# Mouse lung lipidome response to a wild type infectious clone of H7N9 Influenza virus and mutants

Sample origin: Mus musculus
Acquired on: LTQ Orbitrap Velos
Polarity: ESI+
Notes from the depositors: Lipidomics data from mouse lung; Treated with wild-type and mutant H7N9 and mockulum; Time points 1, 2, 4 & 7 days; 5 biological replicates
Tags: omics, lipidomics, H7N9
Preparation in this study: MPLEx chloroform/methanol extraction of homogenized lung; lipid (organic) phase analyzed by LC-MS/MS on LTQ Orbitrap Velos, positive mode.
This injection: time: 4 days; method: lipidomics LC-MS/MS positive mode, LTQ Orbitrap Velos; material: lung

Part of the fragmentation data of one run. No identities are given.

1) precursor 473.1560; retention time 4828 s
S, > 40 %	195.0349
M, 10–40 %	417.2173 / 237.0817 / 116.9676 / 103.0750
W, ≤ 10 %	361.1557 / 341.1538 / 296.9394 / 281.1345 / 255.1179 / 209.0765 / 100.1118

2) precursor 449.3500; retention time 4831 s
S, > 40 %	431.3344 / 291.1229 / 290.1357 / 289.1507 / 142.0850 / 141.0280
M, 10–40 %	449.3500 / 433.1784 / 432.3214 / 391.2902 / 389.2554 / 309.1479 / 308.1287 / 143.0714 / 99.0819 / 85.0711
W, ≤ 10 %	430.4243 / 413.3723 / 407.4370 / 403.4676 / 375.3492 / 361.3331 / 349.2166 / 319.1753 / 307.1900 / 151.0132 / 149.9798 / 148.9848

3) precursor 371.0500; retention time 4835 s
S, > 40 %	355.0512 / 353.1631 / 329.0068 / 259.1278
M, 10–40 %	352.2043 / 311.0411 / 294.9763 / 241.0415 / 194.9507 / 146.9979 / 128.9911
W, ≤ 10 %	354.2069 / 313.0796 / 268.2224 / 255.0843

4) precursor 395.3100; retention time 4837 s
S, > 40 %	377.3201
M, 10–40 %	359.4310 / 337.2778 / 335.2262 / 321.2657 / 151.0848 / 123.1052
W, ≤ 10 %	378.4016 / 351.2947 / 350.3064 / 349.3192 / 333.3342 / 317.1229 / 307.2334 / 293.2210 / 279.2713 / 263.1482 / 239.2139 / 207.2177 / 193.1212 / 191.1245 / 165.1128 / 137.1294 / 109.1001

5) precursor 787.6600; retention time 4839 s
S, > 40 %	769.6503 / 183.9757
W, ≤ 10 %	770.5922 / 751.7299 / 745.6523 / 727.6654

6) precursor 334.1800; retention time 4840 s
S, > 40 %	317.2361 / 316.3130 / 171.0882
M, 10–40 %	299.2252 / 275.8537 / 274.2089 / 169.1413 / 167.2170 / 149.0510 / 123.1113 / 115.0738 / 113.1117 / 109.0236 / 101.1396 / 97.0966
W, ≤ 10 %	306.2326 / 298.2521 / 289.2665 / 288.1945 / 277.2072 / 271.1711 / 267.2490 / 257.2190 / 256.2998 / 241.1799 / 204.1214 / 187.0573 / 157.1084 / 155.1408 / 141.1204 / 139.0753 / 131.1728 / 127.0168 / 121.1445 / 99.0764 / 95.1195

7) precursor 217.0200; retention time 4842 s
S, > 40 %	199.1696 / 175.0815 / 173.1468 / 158.0179 / 157.0465 / 155.0753
M, 10–40 %	189.1468 / 185.1466 / 183.2283 / 176.0332 / 171.1766 / 161.1387 / 159.1479 / 115.0886
W, ≤ 10 %	200.1010 / 156.0643 / 147.1407 / 145.0809 / 143.1297 / 135.1136 / 131.0885 / 129.0589 / 125.0729 / 114.1166 / 111.1124 / 95.1174

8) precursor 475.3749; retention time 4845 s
S, > 40 %	457.4299 / 419.2540
M, 10–40 %	458.3404 / 439.4138 / 417.3586 / 415.2705 / 401.3233 / 387.3325 / 363.2621 / 317.1687 / 307.2032 / 303.1587 / 289.1838 / 155.1320 / 141.1432
W, ≤ 10 %	447.5099 / 433.1490 / 431.3555 / 429.3667 / 418.3737 / 345.3254 / 335.2790 / 321.3621 / 313.2474 / 271.1535 / 253.2139 / 239.0761 / 238.0748 / 237.1357 / 195.1131 / 169.0621 / 167.0424 / 149.0162 / 113.1193

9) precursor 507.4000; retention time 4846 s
S, > 40 %	489.4642 / 462.3936
M, 10–40 %	490.3874 / 471.5171 / 461.4715 / 450.0636 / 449.3066 / 448.3536 / 447.3245
W, ≤ 10 %	488.5895 / 477.3430 / 445.4543 / 433.4126 / 419.3232 / 319.3102

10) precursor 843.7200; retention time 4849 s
S, > 40 %	825.8396 / 183.9960
M, 10–40 %	783.7947 / 758.6681
W, ≤ 10 %	826.7297 / 807.7471 / 797.8400 / 785.7567 / 781.8489 / 743.6302 / 658.7339 / 657.6310 / 587.6917 / 393.0767

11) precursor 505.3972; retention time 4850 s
S, > 40 %	488.4085 / 487.4857
M, 10–40 %	486.7218 / 447.2188 / 445.3486 / 443.4479
W, ≤ 10 %	496.9075 / 475.4057 / 470.3163 / 469.4799 / 464.4051 / 463.5660 / 462.3866 / 461.4203 / 460.2328 / 448.2744 / 431.4428 / 429.3193 / 424.0338 / 413.2724 / 411.4086 / 357.3488 / 345.2958 / 344.0666 / 341.1173 / 329.3893 / 319.2934 / 303.3446 / 281.1901 / 239.0611 / 223.1851 / 197.1471 / 181.0976 / 155.0836 / 151.1819

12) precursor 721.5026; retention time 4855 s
S, > 40 %	184.0723
M, 10–40 %	185.0755
W, ≤ 10 %	100.1116

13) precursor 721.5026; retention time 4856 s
S, > 40 %	703.6871 / 663.5770 / 661.5234 / 184.0575
M, 10–40 %	704.8226 / 703.0476 / 676.6753 / 673.4696 / 665.4818 / 664.5986 / 662.6805 / 647.4730 / 636.4814 / 623.4545 / 597.7226 / 595.6034 / 591.4979 / 563.4666 / 559.4284 / 549.5775 / 533.4951 / 485.3331 / 475.3894 / 387.3116 / 353.3316 / 195.1215
W, ≤ 10 %	693.7625 / 685.7501 / 677.5022 / 603.5367 / 589.4657 / 527.4471 / 503.3633 / 490.8675 / 403.1869 / 385.3245

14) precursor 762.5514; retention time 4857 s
S, > 40 %	663.5060
M, 10–40 %	184.0355
W, ≤ 10 %	744.7478 / 607.5559 / 577.6990

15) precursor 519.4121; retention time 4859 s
S, > 40 %	501.4766
M, 10–40 %	502.3317 / 483.4662 / 461.3423 / 459.3469 / 445.2763 / 420.4139
W, ≤ 10 %	510.5993 / 503.3468 / 500.4760 / 476.4909 / 474.4366 / 473.5066 / 460.3233 / 457.5434 / 443.0034 / 431.4028 / 387.2950 / 327.2325 / 325.2028 / 281.1286 / 255.2008 / 253.2127 / 181.0545 / 123.1134

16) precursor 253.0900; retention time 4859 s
S, > 40 %	168.9830 / 108.9260
M, 10–40 %	211.0296 / 132.9622 / 126.9364
W, ≤ 10 %	235.1666 / 195.0348 / 150.9726 / 116.9674 / 100.1118

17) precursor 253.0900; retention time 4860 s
S, > 40 %	235.1817 / 210.9618
M, 10–40 %	217.1670 / 195.0374 / 193.0156
W, ≤ 10 %	210.1895 / 207.2217 / 197.1493 / 169.0384 / 123.0225

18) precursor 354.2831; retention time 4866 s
S, > 40 %	175.0333 / 103.0872
M, 10–40 %	337.2490

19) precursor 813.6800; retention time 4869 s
S, > 40 %	183.9818
M, 10–40 %	795.7601 / 628.5707
W, ≤ 10 %	794.7599 / 755.7096 / 753.7225

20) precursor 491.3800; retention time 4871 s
S, > 40 %	473.3527
M, 10–40 %	474.2957 / 455.4208 / 433.3192 / 431.2859 / 403.1899 / 391.2421
W, ≤ 10 %	482.9900 / 450.0845 / 448.4547 / 447.4420 / 446.4036 / 435.2637 / 434.3428 / 429.3909 / 417.3005 / 392.2979 / 333.2717 / 297.0908 / 255.1662

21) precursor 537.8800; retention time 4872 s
S, > 40 %	521.1299 / 520.0200 / 505.1232
M, 10–40 %	504.0433 / 478.7442 / 419.8186 / 283.0189 / 282.0361 / 281.0699
W, ≤ 10 %	479.5838

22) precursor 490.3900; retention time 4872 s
S, > 40 %	100.1117

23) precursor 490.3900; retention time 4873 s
S, > 40 %	490.3879 / 473.3673 / 472.4053 / 391.2549
M, 10–40 %	481.6669 / 471.5720 / 455.1703 / 454.3245 / 450.0380 / 445.4237 / 444.7007 / 432.4630 / 431.2632 / 430.3764
W, ≤ 10 %	448.4822 / 439.3610 / 437.3230 / 434.4204 / 433.3983 / 427.3524 / 416.3036 / 413.2986 / 409.1935 / 405.3010 / 401.9477 / 371.3069 / 320.1949 / 300.1555 / 270.2184 / 267.0075 / 207.1578 / 197.0750 / 169.1296 / 166.9665 / 141.0165 / 113.1277

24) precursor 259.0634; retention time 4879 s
S, > 40 %	242.1331 / 241.0701 / 217.0525
M, 10–40 %	227.1183 / 215.1345 / 213.1595 / 203.0988 / 199.1425 / 185.1650 / 183.1558 / 156.9467 / 147.0927 / 137.1144
W, ≤ 10 %	250.2899 / 240.1417 / 201.0630 / 189.0763 / 187.2170 / 184.0632 / 182.0685 / 177.1948 / 175.0426 / 173.0880 / 171.0516 / 163.1841 / 160.0335 / 159.1793 / 149.0869 / 145.1884 / 129.0483 / 123.0350 / 121.0678 / 119.1492 / 99.1138

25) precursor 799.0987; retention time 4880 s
S, > 40 %	184.0722
M, 10–40 %	739.5546 / 593.5867 / 429.0618 / 146.9809 / 100.1116
W, ≤ 10 %	758.6271 / 522.0376 / 427.0672 / 368.0740 / 321.1988 / 314.9225 / 195.0308 / 195.0026 / 185.0756 / 183.1581 / 104.9776

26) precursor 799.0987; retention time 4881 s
S, > 40 %	781.7073 / 780.6615 / 740.6581 / 739.6351
M, 10–40 %	756.7094 / 755.6866 / 755.0691 / 741.5972 / 738.6835 / 675.7126 / 657.6710 / 616.8913 / 613.5945 / 605.0101 / 429.1349 / 184.0168
W, ≤ 10 %	782.6084 / 766.7590 / 762.5360 / 753.2775 / 737.9395 / 725.6689 / 711.0911 / 699.6003 / 685.6064 / 636.0467 / 629.6265 / 611.4805 / 593.4120 / 571.2973 / 553.5973 / 547.3247 / 525.4462 / 524.5015 / 511.4861 / 411.1232

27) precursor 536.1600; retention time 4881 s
S, > 40 %	415.0343 / 299.0601 / 281.0496 / 149.0440
M, 10–40 %	476.8677 / 417.8549 / 359.0262 / 344.9745 / 341.0162 / 221.0830 / 167.0543
W, ≤ 10 %	503.1041 / 320.9178 / 239.0930 / 223.0620 / 100.1116

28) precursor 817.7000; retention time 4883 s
S, > 40 %	184.0238
M, 10–40 %	799.8190 / 757.5115 / 184.9868
W, ≤ 10 %	800.7499 / 798.7527 / 781.8485 / 759.6466 / 758.7136 / 677.6748 / 632.6738 / 186.1315

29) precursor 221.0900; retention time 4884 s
S, > 40 %	221.0862 / 161.0297 / 118.9831
M, 10–40 %	179.0402 / 104.9675
W, ≤ 10 %	132.9986 / 116.9675 / 102.9519

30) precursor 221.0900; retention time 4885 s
S, > 40 %	203.1329
M, 10–40 %	179.0340 / 175.1392 / 165.0640 / 163.0752 / 160.9618 / 147.0816
W, ≤ 10 %	193.1241 / 177.1631 / 148.9950 / 135.1096 / 132.9563 / 125.1103 / 123.0586 / 121.0832 / 110.9306 / 109.1307

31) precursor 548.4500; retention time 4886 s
S, > 40 %	531.4548 / 530.5018
M, 10–40 %	491.1436 / 490.2500 / 488.3869 / 475.5178 / 449.4032 / 448.4416 / 418.1911
W, ≤ 10 %	532.5237 / 529.4755 / 513.3876 / 512.3787 / 506.2495 / 503.3618 / 502.3661 / 495.1417 / 493.2914 / 486.4403 / 485.3845 / 473.4586 / 471.3253 / 416.6972 / 348.3333 / 327.1780 / 306.1754 / 305.2943

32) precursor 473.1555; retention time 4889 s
S, > 40 %	237.0816 / 195.0348
M, 10–40 %	417.2162 / 116.9674 / 103.0748
W, ≤ 10 %	361.1550 / 267.1187 / 209.0766 / 100.1114

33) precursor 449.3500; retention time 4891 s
S, > 40 %	449.3542
M, 10–40 %	150.0261 / 109.1007 / 95.0853
W, ≤ 10 %	431.3525 / 431.3098 / 198.0784 / 149.1692 / 149.0214 / 123.1162 / 108.1075 / 97.1008

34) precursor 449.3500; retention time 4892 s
S, > 40 %	431.3237 / 291.1170 / 290.1260 / 289.0756 / 142.0746 / 141.0342
M, 10–40 %	433.1489 / 432.3358 / 391.2820 / 389.3154 / 309.1960 / 308.1797 / 307.1689 / 143.1427 / 99.0811
W, ≤ 10 %	413.3881 / 403.3481 / 393.0961 / 375.3411 / 361.3188 / 335.2419 / 148.8728

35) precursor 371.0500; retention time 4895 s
S, > 40 %	355.0797 / 328.9681 / 259.1284
M, 10–40 %	353.1577 / 311.1516 / 294.9311 / 241.1421 / 195.0278 / 147.0160 / 129.0307
W, ≤ 10 %	354.2401 / 352.3571 / 335.2707 / 269.0540 / 268.2070

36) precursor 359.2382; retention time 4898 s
S, > 40 %	342.2076 / 341.2296
M, 10–40 %	323.2775 / 317.1479 / 313.2255 / 301.1761 / 300.1001 / 299.0816 / 285.2172 / 271.1553 / 255.1629 / 211.0542 / 123.0853
W, ≤ 10 %	330.0155 / 316.1665 / 315.2704 / 314.0851 / 311.1789 / 303.1080 / 302.2158 / 273.1970 / 260.1566 / 257.2276 / 247.1388 / 242.1229 / 241.2051 / 231.1867 / 223.0698 / 215.0068 / 213.1554 / 195.1710 / 188.9833 / 171.0936 / 155.0901 / 149.1668 / 115.0957

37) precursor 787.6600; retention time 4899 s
S, > 40 %	769.7872 / 184.0519
M, 10–40 %	727.7743
W, ≤ 10 %	770.7712 / 769.0470 / 751.8450 / 729.6774 / 728.8057

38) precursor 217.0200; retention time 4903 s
S, > 40 %	199.1147 / 173.0951 / 157.9927 / 157.0416 / 155.0222
M, 10–40 %	185.2074 / 175.9629 / 175.1195 / 161.1695 / 147.0870 / 135.0256
W, ≤ 10 %	200.0496 / 189.2270 / 171.0569 / 149.0555 / 143.1163 / 129.0309 / 115.0860 / 111.1133 / 99.1087

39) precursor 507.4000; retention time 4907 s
S, > 40 %	489.3267 / 462.3547
M, 10–40 %	490.3630 / 461.3578 / 450.0974 / 449.2643 / 448.3584 / 447.3422
W, ≤ 10 %	471.4627 / 463.3211 / 445.4529 / 419.3835

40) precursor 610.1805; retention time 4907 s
S, > 40 %	355.0678 / 299.0602 / 285.0082 / 221.0831 / 149.0441
M, 10–40 %	418.9929 / 400.9825 / 344.9742 / 283.2615 / 281.0498 / 266.9977 / 239.0936 / 167.0546
W, ≤ 10 %	415.0352 / 326.9643 / 225.0416 / 100.1117
